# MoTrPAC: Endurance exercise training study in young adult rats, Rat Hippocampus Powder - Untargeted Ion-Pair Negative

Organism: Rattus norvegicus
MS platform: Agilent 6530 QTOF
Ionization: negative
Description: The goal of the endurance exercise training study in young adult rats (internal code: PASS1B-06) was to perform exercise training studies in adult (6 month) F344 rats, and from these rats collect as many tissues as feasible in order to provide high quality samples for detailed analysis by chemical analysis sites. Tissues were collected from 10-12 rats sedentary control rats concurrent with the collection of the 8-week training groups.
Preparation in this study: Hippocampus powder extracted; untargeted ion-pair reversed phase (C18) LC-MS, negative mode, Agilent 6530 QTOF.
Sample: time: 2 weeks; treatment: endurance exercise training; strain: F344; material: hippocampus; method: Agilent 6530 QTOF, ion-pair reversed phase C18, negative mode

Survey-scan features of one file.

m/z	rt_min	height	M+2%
214.181	0.15	1.2e3	-
545.012	0.17	1.2e3	-
59.015	0.32	4.0e3	-
310.203	0.32	2.8e3	-
572.943	0.32	1.1e3	-
592.935	0.34	1.3e3	-
554.974	0.34	1.3e3	-
576.936	0.40	1.3e3	-
476.966	0.40	1.3e3	-
638.966	0.42	1.3e3	-
632.885	0.42	1.2e3	-
558.954	0.42	1.1e3	-
494.936	0.42	1.1e3	-
640.951	0.45	1.5e3	-
574.959	0.47	1.7e3	-
610.905	0.47	1.3e3	-
714.952	0.50	1.1e3	-
616.926	0.52	1.4e3	-
600.953	0.59	1.4e3	-
658.942	0.59	1.1e3	-
616.954	0.60	1.3e3	-
476.962	0.69	1.3e3	-
690.914	0.69	1.1e3	-
522.966	0.69	1.1e3	-
616.918	0.70	1.5e3	-
698.942	0.70	1.2e3	-
536.919	0.70	1.1e3	-
634.885	0.72	1.1e3	-
540.970	0.74	1.3e3	-
550.889	0.79	1.1e3	-
656.967	0.80	1.2e3	-
640.948	0.80	1.2e3	-
722.948	0.82	1.1e3	-
158.940	0.94	1.3e3	-
116.929	0.97	2.7e3	-
574.955	0.97	1.5e3	-
514.950	0.97	1.1e3	-
1038.943	1.02	2.8e3	-
1050.940	1.07	4.9e3	-
1132.942	1.07	4.4e3	-
872.949	1.07	4.3e3	-
578.996	1.07	4.3e3	-
676.981	1.07	4.1e3	-
299.023	1.07	2.9e3	-
675.985	1.07	2.3e3	-
1080.931	1.07	2.3e3	-
1159.938	1.07	2.0e3	-
283.047	1.09	5.2e3	-
968.933	1.09	3.7e3	-
1148.929	1.09	3.6e3	92
592.973	1.09	3.1e3	-
1164.917	1.10	4.8e3	-
1048.902	1.10	4.5e3	-
1124.990	1.10	4.5e3	-
337.996	1.10	3.9e3	-
846.020	1.10	3.6e3	-
536.958	1.10	3.2e3	-
1106.450	1.10	2.9e3	-
984.931	1.10	2.9e3	-
788.940	1.10	2.9e3	-
1093.908	1.10	2.7e3	-
934.942	1.10	2.7e3	-
520.980	1.10	2.5e3	-
813.060	1.10	2.0e3	-
1146.884	1.12	5.1e3	-
1064.946	1.12	5.1e3	-
1172.418	1.12	5.0e3	-
667.026	1.12	4.9e3	-
1074.435	1.12	4.9e3	-
1113.935	1.12	4.8e3	-
1039.919	1.12	4.8e3	-
999.913	1.12	4.7e3	-
942.864	1.12	4.7e3	-
1097.895	1.12	4.5e3	-
323.017	1.12	4.4e3	-
1146.949	1.12	4.3e3	-
1016.952	1.12	4.2e3	-
847.016	1.12	4.2e3	-
983.940	1.12	4.2e3	-
1137.916	1.12	4.1e3	-
982.940	1.12	4.1e3	-
1178.905	1.12	4.1e3	-
1123.426	1.12	4.1e3	-
1188.394	1.12	4.0e3	-
1107.451	1.12	4.0e3	-
1073.434	1.12	4.0e3	-
1131.416	1.12	3.9e3	-
950.919	1.12	3.8e3	-
1041.916	1.12	3.8e3	-
1025.875	1.12	3.8e3	-
1015.949	1.12	3.7e3	-
1171.419	1.12	3.7e3	-
1081.425	1.12	3.6e3	-
1048.962	1.12	3.6e3	-
1090.417	1.12	3.4e3	-
1033.432	1.12	3.4e3	-
942.923	1.12	3.3e3	-
1196.446	1.12	3.2e3	-
1097.954	1.12	3.2e3	-
1066.445	1.12	3.2e3	-
846.882	1.12	3.1e3	-
815.935	1.12	3.0e3	-
1124.857	1.12	3.0e3	-
799.036	1.12	3.0e3	-
1155.442	1.12	3.0e3	-
941.932	1.12	2.9e3	-
749.033	1.12	2.8e3	-
766.011	1.12	2.8e3	-
748.899	1.12	2.7e3	-
1181.406	1.12	2.7e3	-
487.032	1.12	2.3e3	-
967.958	1.12	2.2e3	-
1032.429	1.12	2.2e3	-
568.045	1.12	2.0e3	-
999.975	1.12	2.0e3	-
748.038	1.12	1.9e3	-
354.967	1.14	4.8e3	-
1060.947	1.14	4.7e3	-
829.041	1.14	4.2e3	-
602.988	1.14	4.2e3	-
1156.439	1.14	4.2e3	-
1142.962	1.14	3.3e3	-
1024.441	1.14	3.1e3	-
1147.453	1.14	2.7e3	-
353.970	1.14	2.5e3	-
783.061	1.14	2.0e3	-
717.026	1.14	1.9e3	-
815.004	1.14	1.8e3	-
911.040	1.17	5.0e3	-
929.010	1.17	3.1e3	-
242.079	1.22	4.2e3	-
127.052	1.22	2.7e3	-
410.128	1.23	4.8e3	-
286.978	1.23	3.8e3	-
669.094	1.23	3.7e3	-
316.117	1.23	3.4e3	-
361.138	1.23	3.3e3	-
271.004	1.23	3.2e3	-
841.120	1.25	4.6e3	-
278.981	1.25	3.4e3	-
660.155	1.25	3.4e3	-
765.226	1.25	3.2e3	-
1054.177	1.25	3.0e3	-
459.141	1.25	2.8e3	-
679.132	1.25	2.5e3	-
596.164	1.25	2.1e3	-
537.006	1.25	2.1e3	-
1097.222	1.27	3.4e3	-
1135.196	1.27	3.3e3	-
464.079	1.27	1.4e3	-
727.230	1.28	2.6e3	-
364.093	1.28	2.2e3	-
831.255	1.28	1.4e3	-
601.203	1.30	4.8e3	-
726.216	1.30	4.2e3	-
470.133	1.30	2.9e3	-
1073.395	1.32	3.7e3	35
276.131	1.32	2.8e3	-
669.340	1.32	2.1e3	-
863.338	1.32	1.9e3	-
869.396	1.32	1.6e3	-
476.188	1.32	1.5e3	-
407.201	1.33	2.7e3	-
1193.616	1.33	1.9e3	-
670.266	1.33	1.2e3	-
1057.421	1.33	1.2e3	-
1079.450	1.35	3.0e3	-
539.197	1.35	2.0e3	-
692.295	1.35	1.4e3	-
686.242	1.35	1.2e3	-
801.336	1.35	1.1e3	-
1045.010	1.37	5.0e3	-
487.179	1.37	3.8e3	-
283.113	1.37	2.7e3	-
277.059	1.37	2.3e3	-
408.130	1.37	1.2e3	-
590.266	1.38	1.8e3	-
796.284	1.38	1.6e3	-
196.030	1.38	1.5e3	-
768.283	1.40	4.3e3	-
265.026	1.40	2.6e3	-
496.193	1.40	1.8e3	-
867.255	1.42	4.2e3	-
482.128	1.42	4.0e3	-
617.148	1.42	3.0e3	-
820.277	1.42	2.5e3	-
961.299	1.42	2.4e3	-
448.094	1.42	2.3e3	-
689.209	1.42	2.3e3	-
889.235	1.42	2.3e3	-
553.120	1.42	2.2e3	-
608.211	1.42	1.5e3	-
425.145	1.42	1.4e3	-
369.101	1.42	1.2e3	-
78.960	1.43	5.0e3	-
1018.223	1.43	4.9e3	-
694.140	1.43	4.2e3	-
422.050	1.43	4.1e3	-
835.158	1.43	4.1e3	-
506.144	1.43	3.6e3	-
